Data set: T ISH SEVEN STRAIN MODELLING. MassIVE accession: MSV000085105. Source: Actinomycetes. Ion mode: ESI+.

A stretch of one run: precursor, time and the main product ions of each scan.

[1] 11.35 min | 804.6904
minor (up to 10%): 804.6996 | major (over 10%): 283.2634, 284.2652, 309.2780, 310.2829

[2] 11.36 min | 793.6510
minor (up to 10%): 149.0456, 167.0534, 186.0981, 309.2872, 311.2957, 312.2991, 354.9865, 385.2637, 509.3868, 607.3968, 619.0054, 660.6044, 784.3546 | major (over 10%): 793.6498

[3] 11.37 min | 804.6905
minor (up to 10%): 255.2384, 311.2909 | major (over 10%): 283.2611, 284.2630, 309.2778, 310.2810

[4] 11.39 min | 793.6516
minor (up to 10%): 311.2915, 312.2994 | major (over 10%): 793.6509

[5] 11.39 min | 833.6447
minor (up to 10%): 211.1334, 239.0827, 283.2614, 284.2683, 285.2803, 309.2788, 310.2836, 311.2882, 380.1414, 385.0148, 454.0332, 830.7253, 831.7183 | major (over 10%): 833.6428

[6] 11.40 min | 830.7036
minor (up to 10%): 311.2886 | major (over 10%): 283.2657, 309.2766, 310.2805

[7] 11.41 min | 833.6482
minor (up to 10%): 176.0782, 283.2602, 309.2804, 310.2851, 311.3003, 710.5023, 831.6552 | major (over 10%): 833.6464

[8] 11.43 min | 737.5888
major (over 10%): 737.5901

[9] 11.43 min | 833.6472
minor (up to 10%): 309.2767, 310.2807 | major (over 10%): 833.6489

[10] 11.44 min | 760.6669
minor (up to 10%): 139.0324, 231.0581, 312.0351, 340.1564, 483.3591, 721.0123 | major (over 10%): 194.0292, 211.0908, 283.2609, 284.2704, 309.2790, 310.2771, 311.2977, 760.6688

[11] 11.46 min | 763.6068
minor (up to 10%): 283.2658, 284.2681, 761.4650, 761.5858 | major (over 10%): 763.6067

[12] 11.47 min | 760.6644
minor (up to 10%): 311.2999 | major (over 10%): 255.2350, 283.2637, 284.2648, 309.2782, 310.2841, 760.6596

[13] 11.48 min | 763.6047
minor (up to 10%): 283.2630, 284.2659, 761.5983 | major (over 10%): 763.6049

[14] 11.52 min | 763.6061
minor (up to 10%): 309.2778 | major (over 10%): 763.6050

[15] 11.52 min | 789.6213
minor (up to 10%): 283.2643, 312.2981 | major (over 10%): 311.2951, 789.6211

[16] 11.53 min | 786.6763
minor (up to 10%): 283.2638 | major (over 10%): 309.2785, 310.2824, 311.2947, 312.2986

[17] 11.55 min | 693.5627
minor (up to 10%): 693.4900 | major (over 10%): 693.5633

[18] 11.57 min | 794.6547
minor (up to 10%): 792.6262 | major (over 10%): 790.6248, 791.6271, 794.6555

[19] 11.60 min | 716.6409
minor (up to 10%): 95.0870, 135.1113, 176.0657, 264.2682, 270.2511, 311.2939, 376.1574, 404.3134, 716.6471 | major (over 10%): 255.2432, 283.2648, 284.2695, 309.2775, 310.2791

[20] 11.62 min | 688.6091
minor (up to 10%): 256.2348 | major (over 10%): 255.2332, 283.2631, 284.2669

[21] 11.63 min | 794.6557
minor (up to 10%): 101.0583, 117.9586, 134.0179, 226.0516, 321.1387, 348.8662, 453.0406, 604.3681, 647.5502 | major (over 10%): 277.1494, 790.6284, 791.6237, 792.6230, 794.6552

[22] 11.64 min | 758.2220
major (over 10%): 167.0550, 225.0471, 226.0447, 239.0934, 281.0504, 299.0616, 300.0636, 355.0694, 359.0284, 360.0255, 415.0334, 417.0341, 429.0908, 503.1077

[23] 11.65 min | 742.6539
minor (up to 10%): 152.1127, 205.1216, 239.0969, 259.1116, 269.0870, 289.0151, 312.2864, 341.0095, 341.1678, 401.0123 | major (over 10%): 283.2641, 309.2754, 310.2849, 311.2922

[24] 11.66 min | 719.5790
major (over 10%): 719.5785

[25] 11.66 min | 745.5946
minor (up to 10%): 283.2612, 309.2712, 311.2972, 312.3013, 463.3454 | major (over 10%): 745.5964

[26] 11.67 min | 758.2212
major (over 10%): 167.0564, 225.0418, 239.0973, 281.0475, 299.0608, 300.0625, 344.9767, 355.0684, 359.0268, 360.0250, 415.0399, 416.0347, 429.0856, 503.1075

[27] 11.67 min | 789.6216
minor (up to 10%): 151.1488, 167.0531, 226.1488, 239.0949, 269.2469, 283.2606, 298.2813, 299.0582, 310.3043, 311.1720, 311.2838, 466.2811, 719.5770 | major (over 10%): 789.6232

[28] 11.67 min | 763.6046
minor (up to 10%): 360.0222, 417.0374 | major (over 10%): 167.0572, 168.0598, 225.0393, 239.0934, 299.0605, 300.0616, 301.0637, 357.0688, 359.0246, 361.0316, 362.0288, 763.6054

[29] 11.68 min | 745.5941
minor (up to 10%): 309.2807, 311.2949, 312.2969 | major (over 10%): 745.5946

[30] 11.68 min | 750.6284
minor (up to 10%): 309.2784, 747.7664, 748.6094 | major (over 10%): 746.5991, 747.6017, 750.6268

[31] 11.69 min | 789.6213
minor (up to 10%): 149.0437, 226.1273, 239.0964, 249.1346, 269.2577, 283.2757, 302.0595, 311.2943, 466.3548, 505.3697, 643.4014, 785.5815, 787.6031 | major (over 10%): 789.6218

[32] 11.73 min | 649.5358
minor (up to 10%): 311.2910 | major (over 10%): 649.5353

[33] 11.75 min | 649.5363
minor (up to 10%): 283.2619 | major (over 10%): 649.5387

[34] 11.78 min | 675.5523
minor (up to 10%): 161.1280, 165.0906, 191.0376, 233.0410, 283.2692, 291.9629, 336.1404, 425.1132, 561.9787, 604.5318, 605.4889, 672.4551, 673.4827 | major (over 10%): 675.5527

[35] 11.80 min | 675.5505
minor (up to 10%): 132.9816, 136.0623, 205.9930, 243.0582, 255.2310, 281.2540, 309.2756, 315.1741, 452.9792, 585.5141, 632.9883, 672.6205, 673.4794 | major (over 10%): 675.5516

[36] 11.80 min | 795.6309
minor (up to 10%): 183.2184, 216.9660, 275.1952, 304.8722, 333.1601, 379.0040, 390.2541, 521.0591, 551.1387, 725.0141, 753.0597, 793.5096 | major (over 10%): 793.6586, 795.6346

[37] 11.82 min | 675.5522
minor (up to 10%): 134.0165, 183.0632, 204.0666, 233.0357, 244.1315, 295.0067, 327.2261, 382.0199, 383.1823, 464.3911, 604.4875, 672.6174, 673.3677 | major (over 10%): 675.5523

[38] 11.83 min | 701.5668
minor (up to 10%): 139.0400, 148.9965, 172.0143, 183.1652, 216.0220, 255.0504, 281.2523, 295.2653, 307.2621, 430.3403, 487.1483, 587.2475, 697.6351 | major (over 10%): 701.5671

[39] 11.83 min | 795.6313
minor (up to 10%): 123.0402, 190.0326, 239.0901, 271.0544, 274.0106, 308.9769, 355.0122, 469.2812, 473.9557, 730.0220 | major (over 10%): 96.0897, 553.0045, 793.6543, 795.6260

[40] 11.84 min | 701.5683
minor (up to 10%): 157.0804, 176.0636, 183.0490, 244.2091, 284.2675, 288.9978, 293.2817, 307.2909, 311.0294, 334.2043, 355.0644, 631.5540, 636.5167 | major (over 10%): 701.5677

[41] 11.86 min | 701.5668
minor (up to 10%): 181.0858, 208.1348, 224.0108, 297.2753, 301.0688, 308.2651, 309.2698, 313.0654, 382.2239, 418.9888, 465.0157, 630.5173, 699.4193 | major (over 10%): 701.5654

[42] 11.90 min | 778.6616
major (over 10%): 135.1161, 229.0335, 264.2621, 295.1494, 302.1587, 311.2940, 339.1763, 365.2030, 436.9291, 476.2852, 775.6229, 775.6641, 776.6393, 778.6672

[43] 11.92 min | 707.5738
minor (up to 10%): 155.1070, 181.0209, 189.0908, 289.0444, 347.1546, 391.9470, 421.3353, 664.4656, 705.4031 | major (over 10%): 495.2729, 703.5728, 704.5640, 705.6060, 707.5814

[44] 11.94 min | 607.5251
minor (up to 10%): 122.1049, 129.9877, 251.1212, 273.1092, 276.0781, 282.2677, 309.2746, 310.3004, 311.2931, 327.2297, 390.9733, 471.3477 | major (over 10%): 605.5215, 607.5234

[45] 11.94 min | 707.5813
minor (up to 10%): 176.0623, 176.9729, 212.1001, 301.0703, 328.1367, 437.2025, 495.2668, 551.3313, 607.3869, 608.4054, 663.4615, 704.5907 | major (over 10%): 705.5945, 707.5782

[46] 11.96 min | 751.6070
minor (up to 10%): 123.1175, 204.9779, 240.0913, 283.2639, 304.9771, 319.2284, 351.2241, 532.3088, 705.5077, 748.5983 | major (over 10%): 749.6215, 751.6013

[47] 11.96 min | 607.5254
minor (up to 10%): 151.0942, 170.0340, 183.1041, 257.9451, 266.9460, 275.1186, 282.2794, 311.2989, 323.9921, 359.0349, 501.2795, 591.2735 | major (over 10%): 605.5151, 607.5291

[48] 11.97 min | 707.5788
minor (up to 10%): 132.9898, 287.0757, 328.0739, 339.2079, 429.3441, 479.0146, 495.2564, 497.2697, 607.4067, 643.5847, 703.5805 | major (over 10%): 704.5994, 705.5955, 707.5822

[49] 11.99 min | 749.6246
minor (up to 10%): 115.0777, 142.9384, 164.0737, 261.0798, 284.2659, 297.2785, 311.2889, 338.1496, 453.2049, 705.4623, 729.5789, 745.5950 | major (over 10%): 746.6071, 749.6227

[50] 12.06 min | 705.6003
minor (up to 10%): 134.0166, 179.0679, 215.9948, 226.9525, 232.0200, 235.1309, 273.1281, 298.1128, 311.2987, 372.9580, 499.8785, 530.9658, 594.3433 | major (over 10%): 705.6000

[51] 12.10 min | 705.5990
minor (up to 10%): 132.0041, 133.0989, 149.1314, 283.2700, 298.2879, 311.2951, 312.2975, 427.2597, 433.7849, 439.3506, 495.2714, 702.5756, 703.5578 | major (over 10%): 705.6035

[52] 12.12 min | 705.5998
minor (up to 10%): 176.0678, 272.0204, 283.2628, 284.2677, 289.0203, 299.2739, 311.2926, 312.2938, 313.3057, 533.3030, 551.3281, 703.4713, 703.5838 | major (over 10%): 705.5983

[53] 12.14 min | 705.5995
minor (up to 10%): 135.0006, 152.1067, 283.2671, 284.2625, 303.0421, 309.1383, 311.2943, 312.3005, 360.0260, 361.0059, 453.2333, 471.9720, 703.5022 | major (over 10%): 705.6005

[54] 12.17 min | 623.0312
minor (up to 10%): 248.9793, 331.9529, 351.9597, 353.9594 | major (over 10%): 393.9736, 413.9758, 415.9718, 455.9900, 475.9930, 477.9913, 540.0059, 541.0096, 558.0211, 623.0331

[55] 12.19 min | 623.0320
minor (up to 10%): 290.9262, 349.9667, 351.9617, 395.9651 | major (over 10%): 331.9557, 393.9721, 413.9724, 415.9715, 455.9839, 475.9962, 477.9915, 540.0051, 558.0192, 623.0306

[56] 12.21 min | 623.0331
minor (up to 10%): 289.9474 | major (over 10%): 331.9535, 351.9615, 393.9705, 413.9730, 415.9707, 455.9857, 457.9838, 475.9940, 477.9873, 540.0068, 541.0062, 558.0178, 623.0327

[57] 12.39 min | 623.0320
minor (up to 10%): 289.9419, 351.9592, 457.9832 | major (over 10%): 331.9565, 393.9727, 413.9770, 415.9740, 455.9877, 475.9924, 477.9891, 540.0061, 541.0095, 558.0165, 623.0330

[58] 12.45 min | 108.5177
major (over 10%): 97.9514, 98.9622, 99.9466

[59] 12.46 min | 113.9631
major (over 10%): 105.9405, 108.0674, 113.9624

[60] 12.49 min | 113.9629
major (over 10%): 99.9473, 100.9499, 103.9473, 107.0572, 108.0668

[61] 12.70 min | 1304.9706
minor (up to 10%): 260.8785, 637.9413, 726.9942, 886.7473 | major (over 10%): 582.0227, 602.0322, 681.9550, 683.9415, 685.9742, 701.9605, 702.9647, 703.9565, 704.9722, 711.9598

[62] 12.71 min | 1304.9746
major (over 10%): 560.9852, 582.0106, 602.0031, 619.9376, 622.0300, 681.9547, 683.9495, 685.9258, 685.9666, 701.9630, 702.9658, 703.9573, 711.9614, 713.9442

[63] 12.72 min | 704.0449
minor (up to 10%): 247.0328, 260.8920, 323.9369, 470.0569, 487.2124, 537.8235, 546.3403, 582.8530, 613.8077, 622.0290, 645.0248, 685.9874 | major (over 10%): 602.0217, 644.0122

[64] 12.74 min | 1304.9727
minor (up to 10%): 602.0152, 684.9584, 705.9731, 712.9818 | major (over 10%): 582.0151, 622.0226, 681.9527, 683.9532, 685.9581, 701.9597, 702.9564, 703.9615, 711.9512, 713.9528

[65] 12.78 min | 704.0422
minor (up to 10%): 133.9663, 243.9413, 264.9235, 282.8958, 520.0040, 576.7661, 602.0219, 685.9667 | major (over 10%): 140.9126, 268.9122, 582.0178, 644.0099, 645.0190, 682.4514

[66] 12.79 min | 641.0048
major (over 10%): 133.0676, 168.9430, 250.9389, 257.7849, 262.9398, 272.8600, 283.9250, 470.3651, 479.8423, 518.0010, 594.7003, 602.0211, 603.0143, 622.0181

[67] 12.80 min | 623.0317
minor (up to 10%): 289.9438, 351.9615, 457.9828, 541.0110 | major (over 10%): 331.9540, 393.9719, 413.9782, 415.9730, 455.9875, 475.9931, 477.9899, 540.0060, 558.0174, 623.0319

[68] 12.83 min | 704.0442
minor (up to 10%): 221.9063, 245.9333, 338.8496, 355.0909, 388.8474, 435.8452, 474.7585, 490.2580, 533.6279, 603.0262, 644.9975 | major (over 10%): 602.0131, 622.0110, 644.0106

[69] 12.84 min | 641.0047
major (over 10%): 249.9021, 250.9325, 336.8069, 392.8976, 412.8371, 416.9454, 538.7991, 540.0148, 585.8977, 602.0189, 603.0384, 622.0399, 623.0472, 641.0107

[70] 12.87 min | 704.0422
minor (up to 10%): 98.0602, 175.9943, 201.0092, 264.8720, 382.8893, 409.9370, 508.7311, 562.0163 | major (over 10%): 540.0076, 602.0284, 622.0351, 644.0064, 645.0131, 657.9798

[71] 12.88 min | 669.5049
minor (up to 10%): 241.9732, 477.9851, 520.0106, 540.0065, 603.0048, 648.9905 | major (over 10%): 602.0231, 622.0315, 623.0344

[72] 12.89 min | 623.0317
minor (up to 10%): 289.9446, 351.9588, 457.9843 | major (over 10%): 331.9537, 393.9713, 413.9781, 415.9732, 455.9867, 475.9944, 477.9893, 540.0064, 541.0099, 558.0176, 623.0325

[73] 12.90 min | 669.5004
minor (up to 10%): 294.9373, 340.0951, 393.9642, 408.7771, 477.9915, 602.0179, 603.0208, 624.0340 | major (over 10%): 539.9977, 622.0291, 623.0224

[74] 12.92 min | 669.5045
minor (up to 10%): 291.9512, 395.9624, 477.9735, 483.9440, 529.0658, 540.0031, 559.2224, 586.7118, 630.4752, 641.0009, 641.5104 | major (over 10%): 602.0162, 622.0265, 623.0395

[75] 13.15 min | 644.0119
minor (up to 10%): 214.9169, 247.9266, 268.9680, 292.9570, 351.9141, 376.9579, 379.0770, 393.2118, 393.9830, 520.9951, 582.0193 | major (over 10%): 455.9917, 602.0198, 644.0102

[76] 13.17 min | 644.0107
minor (up to 10%): 270.9882, 341.9103, 358.8907, 403.8341, 422.8040, 494.4014, 579.9446, 599.9666, 621.9501, 637.9745 | major (over 10%): 582.0193, 602.0194, 640.9991, 644.0117

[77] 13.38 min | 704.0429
minor (up to 10%): 334.9456, 359.8893, 400.9937, 406.8905, 456.8962, 480.8633, 660.4943, 685.9532 | major (over 10%): 602.0374, 644.0087, 645.0132

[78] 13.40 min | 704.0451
minor (up to 10%): 206.0412, 250.9169, 272.0506, 277.9362, 284.9904, 398.9220, 408.8661, 442.9077, 497.8259, 622.0344, 645.0156, 657.9931 | major (over 10%): 602.0206, 644.0135

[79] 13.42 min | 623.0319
minor (up to 10%): 289.9424, 457.9840 | major (over 10%): 331.9538, 351.9595, 393.9704, 413.9774, 415.9736, 455.9882, 475.9943, 477.9894, 540.0062, 541.0084, 558.0173, 623.0310

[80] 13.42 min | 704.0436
minor (up to 10%): 283.0246, 308.8471, 416.7320, 418.8592, 418.9853, 492.9910, 560.7256, 645.7488 | major (over 10%): 602.0255, 644.0143, 645.0132

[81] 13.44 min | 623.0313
minor (up to 10%): 289.9438, 351.9606, 457.9839, 541.0093 | major (over 10%): 331.9530, 393.9719, 413.9773, 415.9738, 455.9869, 475.9935, 477.9897, 540.0062, 558.0161, 623.0315

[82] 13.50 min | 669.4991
minor (up to 10%): 149.1281, 291.9381, 359.0511, 365.0008, 399.8960, 439.1777, 442.9375, 455.9886, 462.9158, 589.1014, 648.9735 | major (over 10%): 602.0394, 622.0307, 623.0410

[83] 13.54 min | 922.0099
minor (up to 10%): 271.9347, 303.1524, 307.2514, 380.0827, 564.0620, 622.0473, 644.0145, 651.8825, 727.7701, 762.1924, 840.7578 | major (over 10%): 262.0015, 754.6369, 922.0057

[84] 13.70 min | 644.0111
minor (up to 10%): 189.0049, 248.9841, 376.9370, 386.2625, 402.9984, 417.9694, 435.9875, 454.1628, 478.2797, 505.7389, 540.0090 | major (over 10%): 602.0196, 603.0311, 644.0060

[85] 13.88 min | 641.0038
minor (up to 10%): 268.9012, 350.0148, 393.9611, 407.1120, 522.9437, 523.0093, 582.0247 | major (over 10%): 213.0129, 394.9654, 562.0220, 602.0272, 603.0298

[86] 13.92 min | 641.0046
minor (up to 10%): 412.8362, 460.9197, 519.9952, 547.1064 | major (over 10%): 315.1023, 396.9739, 540.0222, 542.0167, 582.0203, 602.0237, 603.0352

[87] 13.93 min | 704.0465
minor (up to 10%): 219.0104, 223.0603, 246.0179, 437.9850, 455.9855, 470.7462, 538.0052, 539.9964, 582.0065, 645.0077, 685.9963 | major (over 10%): 602.0190, 644.0129

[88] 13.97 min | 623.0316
minor (up to 10%): 289.9432, 457.9841 | major (over 10%): 331.9536, 351.9584, 393.9698, 413.9779, 415.9725, 455.9885, 475.9940, 477.9886, 540.0060, 541.0101, 558.0161, 623.0321
